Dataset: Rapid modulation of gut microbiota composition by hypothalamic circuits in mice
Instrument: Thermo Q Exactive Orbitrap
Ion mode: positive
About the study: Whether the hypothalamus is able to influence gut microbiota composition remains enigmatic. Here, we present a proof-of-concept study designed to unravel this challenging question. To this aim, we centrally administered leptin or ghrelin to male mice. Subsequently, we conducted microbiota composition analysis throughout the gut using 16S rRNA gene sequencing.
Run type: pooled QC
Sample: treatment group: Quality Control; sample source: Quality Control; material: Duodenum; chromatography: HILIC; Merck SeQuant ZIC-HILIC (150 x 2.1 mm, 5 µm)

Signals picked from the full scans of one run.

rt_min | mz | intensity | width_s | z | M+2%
13.43 | 92.002 | 1.9e5 | 10 | - | -
13.43 | 276.661 | 1.6e5 | 16 | - | -
13.43 | 78.046 | 1.5e5 | 61 | - | -
13.43 | 157.097 | 1.0e5 | 64 | - | -
13.43 | 159.113 | 8.9e4 | 22 | - | -
13.48 | 104.107 | 1.6e6 | 19 | - | -
13.48 | 794.297 | 1.1e6 | 13 | - | -
13.48 | 131.081 | 1.1e6 | 19 | - | -
13.48 | 371.169 | 7.9e5 | 19 | 1 | -
13.48 | 117.066 | 7.1e5 | 22 | - | -
13.48 | 114.062 | 7.0e5 | 26 | - | -
13.48 | 98.983 | 6.6e5 | 10 | - | -
13.48 | 553.169 | 5.2e5 | 13 | - | -
13.48 | 71.072 | 3.4e5 | 13 | - | -
13.48 | 166.026 | 3.0e5 | 13 | - | -
13.48 | 64.777 | 2.7e5 | 13 | - | -
13.48 | 166.062 | 2.3e5 | 13 | - | -
13.48 | 173.128 | 1.7e5 | 16 | - | -
13.48 | 225.098 | 1.6e5 | 22 | - | -
13.48 | 443.589 | 1.4e5 | 13 | - | -
13.48 | 142.086 | 1.4e5 | 35 | - | -
13.48 | 358.035 | 1.4e5 | 16 | - | -
13.48 | 71.071 | 1.2e5 | 13 | - | -
13.48 | 372.310 | 1.2e5 | 90 | - | -
13.48 | 153.066 | 1.2e5 | 58 | - | -
13.48 | 122.081 | 1.1e5 | 29 | - | -
13.48 | 140.011 | 1.1e5 | 13 | - | -
13.48 | 226.119 | 9.9e4 | 22 | - | -
13.48 | 106.052 | 9.7e4 | 51 | - | -
13.48 | 176.107 | 7.0e4 | 32 | - | -
13.48 | 102.128 | 6.7e4 | 132 | - | -
13.48 | 118.065 | 6.2e4 | 39 | - | -
13.53 | 308.090 | 1.7e6 | 13 | - | -
13.53 | 100.076 | 1.4e6 | 16 | - | -
13.53 | 382.226 | 8.8e5 | 13 | - | -
13.53 | 82.048 | 8.5e5 | 71 | - | -
13.53 | 84.057 | 7.5e5 | 80 | - | -
13.53 | 266.160 | 6.9e5 | 16 | - | -
13.53 | 67.042 | 5.7e5 | 106 | - | -
13.53 | 258.136 | 5.4e5 | 16 | - | -
13.53 | 591.349 | 2.9e5 | 19 | - | -
13.53 | 83.040 | 2.8e5 | 22 | - | -
13.53 | 60.081 | 2.5e5 | 71 | - | -
13.53 | 387.296 | 2.5e5 | 13 | - | -
13.53 | 114.034 | 2.4e5 | 35 | - | -
13.53 | 82.053 | 1.6e5 | 29 | - | -
13.53 | 542.172 | 1.4e5 | 13 | - | -
13.53 | 136.076 | 1.2e5 | 312 | - | -
13.53 | 190.144 | 9.7e4 | 64 | - | -
13.53 | 199.180 | 8.5e4 | 45 | - | -
13.53 | 178.122 | 7.8e4 | 32 | - | -
13.53 | 161.079 | 6.4e4 | 87 | - | -
13.59 | 138.103 | 4.9e5 | 16 | - | -
13.59 | 515.355 | 4.1e5 | 13 | - | -
13.59 | 83.081 | 1.9e5 | 55 | - | -
13.59 | 393.249 | 7.2e4 | 16 | - | -
13.64 | 163.071 | 5.6e5 | 13 | - | -
13.64 | 368.229 | 3.6e5 | 13 | - | -
13.64 | 264.119 | 9.4e4 | 19 | - | -
13.64 | 90.078 | 6.5e4 | 29 | - | -
13.69 | 269.160 | 1.3e6 | 16 | - | -
13.69 | 275.135 | 8.8e5 | 13 | - | -
13.69 | 387.271 | 4.3e5 | 16 | - | -
13.69 | 114.099 | 2.6e5 | 42 | - | -
13.69 | 608.088 | 1.9e5 | 16 | - | -
13.69 | 625.115 | 1.5e5 | 16 | - | -
13.74 | 324.059 | 1.8e5 | 13 | - | -
13.74 | 138.058 | 1.7e5 | 19 | - | -
13.74 | 542.068 | 1.5e5 | 13 | - | -
13.74 | 297.117 | 1.1e5 | 19 | - | -
13.74 | 182.092 | 7.3e4 | 13 | - | -
13.74 | 451.266 | 6.5e4 | 19 | - | -
13.74 | 98.071 | 4.5e4 | 29 | - | -
13.80 | 261.119 | 6.2e5 | 13 | - | -
13.80 | 220.093 | 3.1e5 | 13 | - | -
13.80 | 372.224 | 2.6e5 | 16 | - | -
13.80 | 456.318 | 2.6e5 | 23 | - | -
13.80 | 114.034 | 2.0e5 | 19 | - | -
13.80 | 517.334 | 1.2e5 | 13 | - | -
13.80 | 176.103 | 8.4e4 | 35 | - | -
13.85 | 137.046 | 1.4e6 | 23 | - | -
13.85 | 123.055 | 9.8e5 | 45 | - | -
13.85 | 437.250 | 7.0e5 | 16 | 1 | -
13.85 | 329.193 | 3.9e5 | 13 | - | -
13.85 | 374.182 | 2.8e5 | 13 | - | -
13.85 | 613.342 | 1.5e5 | 13 | - | -
13.85 | 430.302 | 1.3e5 | 23 | 1 | -
13.85 | 291.130 | 1.3e5 | 19 | - | -
13.85 | 142.948 | 8.8e4 | 45 | - | -
13.85 | 90.977 | 8.3e4 | 45 | - | -
13.85 | 419.240 | 7.0e4 | 13 | - | -
13.85 | 366.213 | 6.9e4 | 19 | - | -
13.85 | 474.292 | 6.9e4 | 19 | - | -
13.85 | 228.196 | 5.5e4 | 48 | - | -
13.85 | 90.033 | 4.6e4 | 19 | - | -
13.85 | 321.140 | 4.5e4 | 16 | - | -
13.85 | 107.049 | 4.2e4 | 29 | - | -
13.85 | 204.123 | 4.1e4 | 23 | - | -
13.91 | 146.081 | 8.8e5 | 19 | - | -
13.91 | 114.073 | 1.4e5 | 55 | - | -
13.91 | 103.054 | 6.0e4 | 26 | - | -
13.91 | 92.037 | 5.5e4 | 87 | - | -
13.96 | 193.082 | 1.6e6 | 13 | - | -
13.96 | 234.108 | 1.0e6 | 13 | - | -
13.96 | 190.082 | 1.7e5 | 13 | - | -
13.96 | 560.319 | 1.5e5 | 19 | 1 | -
13.96 | 294.129 | 1.4e5 | 16 | - | -
13.96 | 378.161 | 1.2e5 | 10 | - | -
13.96 | 184.985 | 1.0e5 | 58 | - | -
13.96 | 345.249 | 9.1e4 | 29 | - | -
13.96 | 411.235 | 8.2e4 | 35 | - | -
13.96 | 351.700 | 7.5e4 | 19 | - | -
13.96 | 416.286 | 7.0e4 | 45 | - | -
13.96 | 553.308 | 4.6e4 | 13 | - | -
13.96 | 100.039 | 4.0e4 | 48 | - | -
14.01 | 100.076 | 1.7e6 | 29 | - | -
14.01 | 303.145 | 4.9e5 | 13 | - | -
14.01 | 245.186 | 3.8e5 | 13 | - | -
14.01 | 387.271 | 3.5e5 | 19 | - | -
14.01 | 340.198 | 3.1e5 | 19 | - | -
14.01 | 425.250 | 2.9e5 | 16 | - | -
14.01 | 142.026 | 1.8e5 | 64 | - | -
14.01 | 302.218 | 5.7e4 | 26 | - | -
14.01 | 138.995 | 5.1e4 | 55 | - | -
14.07 | 247.103 | 1.7e5 | 16 | - | -
14.12 | 137.046 | 1.5e6 | 26 | - | -
14.12 | 114.062 | 7.7e5 | 87 | - | -
14.12 | 359.265 | 6.8e5 | 29 | 1 | -
14.12 | 334.662 | 2.4e5 | 13 | - | -
14.12 | 391.237 | 1.8e5 | 13 | - | -
14.12 | 83.040 | 1.5e5 | 23 | - | -
14.12 | 462.273 | 9.8e4 | 13 | - | -
14.12 | 470.308 | 8.2e4 | 13 | - | -
14.12 | 534.303 | 7.3e4 | 13 | - | -
14.12 | 142.117 | 6.1e4 | 90 | - | -
14.12 | 405.227 | 5.6e4 | 19 | - | -
14.12 | 95.057 | 5.4e4 | 29 | - | -
14.12 | 217.154 | 5.3e4 | 52 | - | -
14.12 | 128.143 | 4.2e4 | 16 | - | -
14.12 | 136.043 | 4.0e4 | 32 | - | -
14.18 | 146.081 | 8.5e5 | 93 | - | -
14.18 | 84.057 | 4.7e5 | 35 | - | -
14.18 | 132.066 | 4.5e5 | 48 | - | -
14.18 | 460.313 | 4.2e5 | 13 | 1 | -
14.18 | 220.093 | 3.8e5 | 13 | - | -
14.18 | 456.293 | 2.9e5 | 16 | - | -
14.18 | 150.076 | 2.7e5 | 13 | - | -
14.18 | 114.033 | 2.2e5 | 23 | - | -
14.18 | 90.058 | 2.1e5 | 19 | - | -
14.18 | 363.205 | 2.0e5 | 13 | - | -
14.18 | 132.097 | 2.0e5 | 16 | - | -
14.18 | 379.146 | 1.4e5 | 13 | - | -
14.18 | 90.032 | 1.3e5 | 13 | - | -
14.18 | 180.087 | 1.3e5 | 19 | - | -
14.18 | 173.078 | 1.1e5 | 55 | - | -
14.18 | 228.650 | 8.3e4 | 16 | - | -
14.18 | 114.076 | 7.8e4 | 100 | - | -
14.18 | 132.061 | 7.1e4 | 29 | - | -
14.18 | 118.091 | 6.5e4 | 48 | - | -
14.18 | 361.208 | 5.8e4 | 13 | - | -
14.18 | 118.075 | 5.6e4 | 23 | - | -
14.18 | 404.192 | 5.2e4 | 16 | - | -
14.18 | 110.057 | 5.0e4 | 110 | - | -
14.23 | 614.386 | 2.2e5 | 13 | - | -
14.23 | 231.170 | 1.8e5 | 19 | - | -
14.23 | 441.245 | 1.5e5 | 19 | - | -
14.23 | 417.245 | 1.1e5 | 19 | - | -
14.23 | 362.759 | 9.8e4 | 13 | - | -
14.23 | 115.073 | 6.8e4 | 42 | - | -
14.23 | 83.066 | 5.7e4 | 52 | - | -
14.28 | 301.187 | 3.5e5 | 16 | - | -
14.28 | 545.304 | 1.6e5 | 16 | - | -
14.28 | 482.272 | 1.2e5 | 10 | - | -
14.28 | 486.303 | 1.2e5 | 16 | - | -
14.34 | 90.091 | 1.6e6 | 77 | - | -
14.34 | 342.156 | 5.8e5 | 13 | - | -
14.34 | 370.208 | 2.1e5 | 19 | - | -
14.34 | 632.339 | 1.1e5 | 13 | - | -
14.34 | 684.255 | 1.0e5 | 10 | - | -
14.34 | 506.273 | 9.5e4 | 13 | - | -
14.34 | 467.260 | 5.9e4 | 13 | - | -
14.34 | 123.100 | 5.3e4 | 16 | - | -
14.34 | 532.269 | 5.0e4 | 26 | - | -
14.34 | 148.993 | 4.3e4 | 39 | - | -
14.34 | 139.095 | 4.3e4 | 52 | - | -
14.34 | 271.074 | 4.3e4 | 48 | - | -
14.34 | 567.360 | 4.1e4 | 16 | - | -
14.34 | 475.776 | 4.1e4 | 16 | - | -
14.39 | 136.048 | 4.8e5 | 55 | - | -
14.39 | 373.255 | 3.5e5 | 13 | - | -
14.39 | 533.328 | 1.7e5 | 13 | - | -
14.39 | 379.204 | 1.6e5 | 13 | - | -
14.39 | 536.756 | 1.4e5 | 13 | - | -
14.39 | 274.212 | 1.2e5 | 13 | - | -
14.39 | 181.988 | 1.1e5 | 77 | - | -
14.44 | 287.117 | 1.6e6 | 13 | - | -
14.44 | 269.160 | 1.1e6 | 13 | - | -
14.44 | 340.197 | 7.5e5 | 16 | - | -
14.44 | 331.234 | 7.5e4 | 19 | - | -
14.44 | 414.271 | 7.0e4 | 22 | - | -
